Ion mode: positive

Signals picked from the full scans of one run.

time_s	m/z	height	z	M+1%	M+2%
198	281.128	1.6e1	-	-	-
198	277.129	4.3e1	-	-	-
198	130.973	2.4e1	-	-	-
199	110.020	1.4e1	-	-	-
199	181.053	1.0e1	-	-	-
199	383.107	3.8e1	-	-	-
199	201.016	1.5e1	-	-	-
200	262.154	9.1e0	-	-	-
200	266.172	1.1e1	-	-	-
201	227.176	2.8e1	-	-	-
201	581.160	4.1e1	-	-	-
201	263.150	3.9e1	-	-	-
201	155.007	2.5e1	-	-	-
202	185.990	1.1e1	-	-	-
203	158.969	4.8e1	-	-	-
204	743.227	2.5e1	-	-	-
204	144.072	1.1e1	-	-	-
204	341.144	3.3e1	-	-	-
205	361.107	9.1e0	-	-	-
206	110.021	1.0e1	-	-	-
206	112.023	8.1e0	-	-	-
207	259.120	2.8e1	-	-	-
208	115.972	1.0e1	-	-	-
210	158.967	4.8e1	-	-	-
210	130.972	3.3e1	-	-	-
210	473.271	2.4e1	-	-	-
211	131.073	1.9e1	-	-	-
211	113.971	4.5e1	-	-	-
211	139.970	8.5e0	-	-	-
212	457.123	5.3e1	1	23	-
213	595.319	3.2e1	-	-	-
213	649.304	2.3e1	-	-	-
213	300.195	1.2e1	-	-	-
213	116.075	1.1e1	-	-	-
213	127.080	5.8e1	-	-	-
213	342.184	5.3e1	-	-	-
213	102.096	3.0e1	-	-	-
214	279.149	4.8e1	-	-	-
215	111.988	9.1e0	-	-	-
215	293.126	2.8e1	-	-	-
216	603.146	3.8e1	-	-	-
216	597.154	3.6e1	-	-	-
216	681.074	3.3e1	-	-	-
216	609.124	2.7e1	-	-	-
216	693.086	4.3e1	-	-	-
216	680.071	3.5e1	-	-	-
216	619.114	2.4e1	-	-	-
217	481.134	1.5e1	-	-	-
218	130.164	3.5e1	-	-	-
218	495.305	9.1e0	-	-	-
219	391.112	1.5e1	-	-	-
219	113.968	3.8e1	-	-	-
219	450.119	2.1e1	-	-	-
220	727.217	5.8e1	-	-	-
220	130.970	2.9e1	-	-	-
220	422.049	8.1e0	-	-	-
220	512.037	9.1e0	-	-	-
221	147.048	5.0e1	-	-	-
221	116.075	1.0e1	-	-	-
222	263.151	4.3e1	-	-	-
222	255.134	3.6e1	-	-	-
223	668.355	1.4e1	-	-	-
224	113.970	4.5e1	-	-	-
224	111.023	2.4e1	-	-	-
224	727.211	3.6e1	-	-	-
224	128.955	3.5e1	-	-	-
224	420.263	3.2e1	-	-	-
224	158.010	9.1e0	-	-	-
225	158.968	5.1e1	-	-	-
225	606.328	1.7e1	-	-	-
225	155.010	2.6e1	-	-	-
225	112.021	1.0e1	-	-	-
226	667.866	3.5e1	-	-	-
226	744.221	1.9e1	-	-	-
226	452.181	4.8e1	-	-	-
226	266.168	2.1e1	-	-	-
226	409.189	1.3e1	-	-	-
227	1216.230	4.8e1	1	62	-
227	681.086	4.5e1	-	-	-
227	1739.456	3.2e1	-	-	-
227	683.084	2.2e1	-	-	-
227	675.095	1.5e1	-	-	-
228	603.147	5.4e1	-	-	-
228	1164.320	3.6e1	-	-	-
228	615.150	2.5e1	-	-	-
228	360.224	9.2e0	-	-	-
228	318.207	3.4e1	-	-	-
228	609.626	2.0e1	-	-	-
228	600.123	1.7e1	-	-	-
228	489.271	8.5e0	-	-	-
228	586.948	8.4e0	-	-	-
230	338.560	2.3e1	-	-	-
230	263.147	1.4e1	-	-	-
230	114.970	8.1e0	-	-	-
230	111.021	1.5e1	-	-	-
231	432.287	1.0e1	-	-	-
231	1163.326	5.3e1	-	-	-
231	635.076	5.2e1	-	-	-
231	102.094	2.1e1	-	-	-
231	604.133	1.9e1	-	-	-
232	601.113	1.7e1	-	-	-
234	723.100	2.6e1	-	-	-
234	155.004	1.5e1	-	-	-
234	524.174	3.1e1	-	-	-
235	545.045	3.2e1	-	-	-
235	333.046	2.1e1	-	-	-
235	663.070	1.6e1	-	-	-
235	201.015	1.2e1	-	-	-
236	633.153	3.6e1	-	-	-
237	787.215	4.5e1	-	-	-
237	332.226	3.3e1	-	-	-
237	111.024	2.0e1	-	-	-
238	640.287	5.2e1	-	-	-
238	186.966	2.4e1	-	-	-
238	110.021	9.1e0	-	-	-
239	141.963	5.9e1	-	-	-
239	489.259	1.0e1	-	-	-
239	552.311	2.5e1	-	-	-
239	147.049	1.2e1	-	-	-
239	201.019	1.1e1	-	-	-
239	115.972	9.8e0	-	-	-
240	155.010	2.0e1	-	-	-
241	263.147	3.2e1	-	-	-
241	133.110	1.6e1	-	-	-
241	380.216	1.7e1	-	-	-
242	310.043	1.3e1	-	-	-
243	619.084	4.7e1	-	-	-
243	709.077	9.1e0	-	-	-
243	591.626	3.8e1	-	-	-
243	1746.377	3.7e1	-	-	-
243	416.242	3.4e1	-	-	-
243	1152.321	2.6e1	-	-	-
243	432.295	1.6e1	-	-	-
244	587.149	5.9e1	-	-	-
244	445.118	3.3e1	-	-	-
244	603.116	2.8e1	-	-	-
244	1717.407	1.3e1	-	-	-
245	1068.131	5.9e1	-	-	-
246	201.017	1.1e1	-	-	-
247	431.108	5.8e1	-	-	-
247	322.184	4.8e1	-	-	-
247	481.110	2.5e1	-	-	-
247	401.167	2.2e1	-	-	-
248	589.623	1.6e1	-	-	-
249	603.128	3.0e1	-	-	-
249	582.158	1.5e1	-	-	-
249	900.654	1.3e1	-	-	-
249	177.055	1.0e1	-	-	-
249	592.128	5.7e1	-	-	-
249	587.142	5.4e1	-	-	-
249	593.137	3.9e1	-	-	-
249	591.628	2.7e1	-	-	-
250	664.090	5.2e1	-	-	-
250	619.088	4.9e1	-	-	-
250	610.268	4.1e1	-	-	-
250	565.735	2.5e1	-	-	-
250	956.161	1.7e1	-	-	-
250	1153.303	1.5e1	-	-	-
251	558.258	1.3e1	-	-	-
251	158.010	9.1e0	-	-	-
252	159.109	4.3e1	-	-	-
252	335.145	1.5e1	-	-	-
253	177.061	4.8e1	-	-	-
253	757.229	4.1e1	-	-	-
253	130.976	2.2e1	-	-	-
253	758.247	1.1e1	-	-	-
254	111.021	1.9e1	-	-	-
255	158.967	4.6e1	-	-	-
256	619.138	1.6e1	-	-	-
256	449.115	5.5e1	-	-	-
257	596.716	4.5e1	-	-	-
257	594.164	3.3e1	-	-	-
257	636.251	5.8e1	-	-	-
257	617.167	5.6e1	-	-	-
257	633.130	3.4e1	-	-	-
258	536.248	2.9e1	-	-	-
259	376.086	8.1e0	-	-	-
259	110.021	9.1e0	-	-	-
260	186.958	1.6e1	-	-	-
260	112.022	1.2e1	-	-	-
260	633.150	1.1e1	-	-	-
261	158.969	5.6e1	-	-	-
261	741.213	5.1e1	-	-	-
261	113.970	4.6e1	-	-	-
261	579.189	3.8e1	-	-	-
261	128.956	3.1e1	-	-	-
261	155.008	2.5e1	-	-	-
262	608.964	2.3e1	-	-	-
262	197.086	5.3e1	-	-	-
262	407.067	1.4e1	-	-	-
263	812.133	3.7e1	-	-	-
263	147.049	3.1e1	-	-	-
263	597.182	4.5e1	-	-	-
263	105.037	3.8e1	-	-	-
264	1434.303	2.7e1	-	-	-
264	520.338	2.5e1	-	-	-
264	1545.403	1.8e1	-	-	-
265	801.194	5.1e1	-	-	-
265	647.168	4.7e1	-	-	-
265	626.993	2.8e1	-	-	-
266	559.064	2.3e1	-	-	-
266	302.220	1.9e1	-	-	-
266	340.073	1.8e1	-	-	-
267	468.244	2.7e1	-	-	-
267	209.088	2.2e1	-	-	-
267	518.232	1.4e1	-	-	-
268	359.182	1.9e1	-	-	-
268	577.175	4.3e1	-	-	-
268	804.760	2.2e1	-	-	-
268	112.022	1.6e1	-	-	-
269	346.246	2.9e1	-	-	-
269	578.169	1.7e1	-	-	-
269	177.062	1.3e1	-	-	-
269	611.174	5.0e1	-	-	-
270	130.972	2.7e1	-	-	-
270	593.157	4.5e1	-	-	-
270	155.003	3.0e1	-	-	-
270	115.968	1.1e1	-	-	-
271	514.907	2.6e1	3	123	-
271	158.008	1.2e1	-	-	-
271	682.149	4.7e1	-	-	-
272	626.185	5.0e1	-	-	-
272	158.968	4.8e1	-	-	-
272	201.131	2.9e1	-	-	-
272	566.183	1.9e1	-	-	-
272	110.021	1.0e1	-	-	-
273	593.173	5.9e1	-	-	-
273	211.106	9.1e0	-	-	-
274	609.200	4.5e1	-	-	-
274	112.015	9.2e0	-	-	-
276	186.960	1.6e1	-	-	-
276	158.967	5.6e1	-	-	-
276	100.511	9.1e0	-	-	-
277	581.161	5.5e1	-	-	-
277	113.969	5.4e1	-	-	-
277	111.024	3.5e1	-	-	-
277	461.769	3.4e1	-	-	-
277	363.157	4.7e1	-	-	-
277	163.140	3.7e1	-	-	-
277	481.249	3.5e1	-	-	-
278	370.253	4.2e1	-	-	-
278	158.006	8.1e0	-	-	-
278	112.022	1.8e1	-	-	-
279	137.065	4.6e1	-	-	-
279	324.144	4.1e1	-	-	-
279	651.253	1.4e1	-	-	-
280	175.082	1.4e1	-	-	-
280	536.306	1.4e1	-	-	-
281	289.996	1.9e1	-	-	-
281	375.016	1.3e1	-	-	-
281	313.153	3.8e1	-	-	-
281	561.187	1.7e1	-	-	-
281	515.155	1.6e1	-	-	-
281	566.138	1.2e1	-	-	-
282	565.164	2.6e1	-	-	-
283	111.986	1.0e1	-	-	-
283	557.180	5.2e1	-	-	-
283	625.194	2.6e1	-	-	-
284	102.095	3.1e1	-	-	-
285	735.914	4.3e1	2	67	-
285	128.957	3.3e1	-	-	-
285	655.205	5.9e1	-	-	-
285	698.739	1.7e1	-	-	-
285	699.424	9.1e0	-	-	-
286	130.973	3.8e1	-	-	-
286	579.183	1.6e1	-	-	-
286	155.006	2.4e1	-	-	-
286	433.143	9.1e0	-	-	-
287	597.185	9.1e0	-	-	-
288	110.023	1.4e1	-	-	-
288	207.072	5.7e1	-	-	-
289	596.171	3.2e1	-	-	-
289	128.956	2.9e1	-	-	-
290	855.153	4.5e1	-	-	-
290	624.289	3.8e1	-	-	-
290	195.074	2.8e1	-	-	-
290	678.096	2.4e1	-	-	-
291	1104.199	1.6e1	-	-	-
291	795.138	4.5e1	-	-	-
291	333.103	2.0e1	-	-	-
292	1565.344	4.4e1	1	67	-
292	1594.353	3.4e1	1	111	-
292	1564.359	2.3e1	-	-	-
292	1563.432	1.0e1	-	-	-
292	793.206	4.7e1	-	-	-
292	770.200	3.4e1	-	-	-
292	833.228	2.5e1	-	-	-
292	779.197	1.4e1	-	-	-
292	783.689	1.2e1	-	-	-
292	405.087	8.1e0	-	-	-
293	776.238	4.8e1	-	-	-
294	441.186	1.6e1	-	-	-
294	112.023	1.4e1	-	-	-
295	348.092	2.6e1	-	-	-
295	641.189	1.3e1	-	-	-
295	111.987	1.2e1	-	-	-
295	128.959	3.8e1	-	-	-
295	663.828	1.1e1	-	-	-
296	247.142	1.6e1	-	-	-
296	175.155	3.5e1	-	-	-
297	219.113	1.6e1	-	-	-
297	567.186	5.4e1	-	-	-
297	393.221	1.1e1	-	-	-
298	325.116	1.8e1	-	-	-
298	646.335	1.0e1	-	-	-
298	273.175	9.1e0	-	-	-
298	495.141	4.5e1	-	-	-
299	690.219	2.2e1	-	-	-
299	219.076	1.4e1	-	-	-
299	110.022	1.1e1	-	-	-
299	100.510	9.0e0	-	-	-
301	189.098	3.7e1	-	-	-
301	130.973	2.8e1	-	-	-
301	649.278	2.7e1	-	-	-
301	510.243	4.4e1	-	-	-
302	540.272	1.6e1	-	-	-
303	185.991	1.6e1	-	-	-
303	130.971	3.1e1	-	-	-
303	331.093	2.9e1	-	-	-
304	771.232	5.5e1	-	-	-
304	594.280	5.3e1	-	-	-
304	740.464	9.1e0	-	-	-
306	177.057	2.4e1	-	-	-
306	463.170	2.6e1	-	-	-
306	102.097	2.6e1	-	-	-
306	127.046	2.2e1	-	-	-
307	570.199	2.3e1	-	-	-
307	158.004	1.1e1	-	-	-
307	358.279	3.8e1	-	-	-
307	596.177	2.2e1	-	-	-
307	838.413	2.1e1	-	-	-
308	186.964	2.2e1	-	-	-
308	647.142	9.1e0	-	-	-
308	201.015	2.2e1	-	-	-
308	191.155	2.0e1	-	-	-
309	803.215	2.4e1	-	-	-
309	143.963	1.0e1	-	-	-
309	594.283	4.6e1	-	-	-
309	155.005	3.4e1	-	-	-
310	177.065	9.4e0	-	-	-
311	640.209	3.2e1	-	-	-
311	182.992	2.1e1	-	-	-
311	378.255	1.7e1	-	-	-
311	110.024	1.7e1	-	-	-
313	503.196	3.9e1	-	-	-
313	717.260	1.2e1	-	-	-
313	130.973	3.7e1	-	-	-
313	115.968	1.1e1	-	-	-
313	416.277	8.1e0	-	-	-
314	796.322	2.8e1	-	-	-
314	463.130	2.3e1	-	-	-
314	105.037	2.3e1	-	-	-
314	186.960	2.0e1	-	-	-
314	123.046	1.6e1	-	-	-
314	169.980	1.1e1	-	-	-
314	401.172	3.9e1	-	-	-
314	769.185	1.7e1	-	-	-
315	550.256	2.7e1	-	-	-
315	892.185	3.8e1	-	-	-
315	772.220	3.0e1	-	-	-
315	875.202	2.4e1	-	-	-
316	139.996	9.1e0	-	-	-
317	525.145	4.1e1	-	-	-
317	523.257	1.6e1	-	-	-
317	185.992	1.3e1	-	-	-
317	731.263	3.0e1	-	-	-
317	634.089	9.6e0	-	-	-
318	522.264	5.9e1	-	-	-
318	1531.325	3.6e1	-	-	-
318	495.356	3.2e1	-	-	-
318	589.083	2.5e1	-	-	-
318	497.612	1.1e1	-	-	-
318	402.186	1.1e1	-	-	-
318	592.071	5.0e1	-	-	-
318	112.963	8.1e0	-	-	-
319	633.094	2.4e1	-	-	-
319	1009.249	2.1e1	-	-	-
319	508.140	1.7e1	-	-	-
319	1035.327	1.3e1	-	-	-
319	1008.213	1.1e1	-	-	-
319	169.983	9.1e0	-	-	-
319	1036.261	8.5e0	-	-	-
320	112.020	1.9e1	-	-	-
321	799.182	4.2e1	-	-	-
321	948.806	2.4e1	-	-	-
321	266.073	1.3e1	-	-	-
321	195.146	4.5e1	-	-	-
321	948.486	2.5e1	-	-	-
322	111.986	1.4e1	-	-	-
322	100.508	9.8e0	-	-	-
322	783.408	9.1e0	-	-	-
323	1044.216	1.6e1	-	-	-
323	836.283	2.1e1	-	-	-
323	201.015	2.0e1	-	-	-
323	1043.839	1.4e1	-	-	-
323	365.201	9.1e0	-	-	-
324	835.266	5.7e1	-	-	-
324	522.243	9.8e0	-	-	-
324	128.958	3.7e1	-	-	-
324	347.082	1.5e1	-	-	-
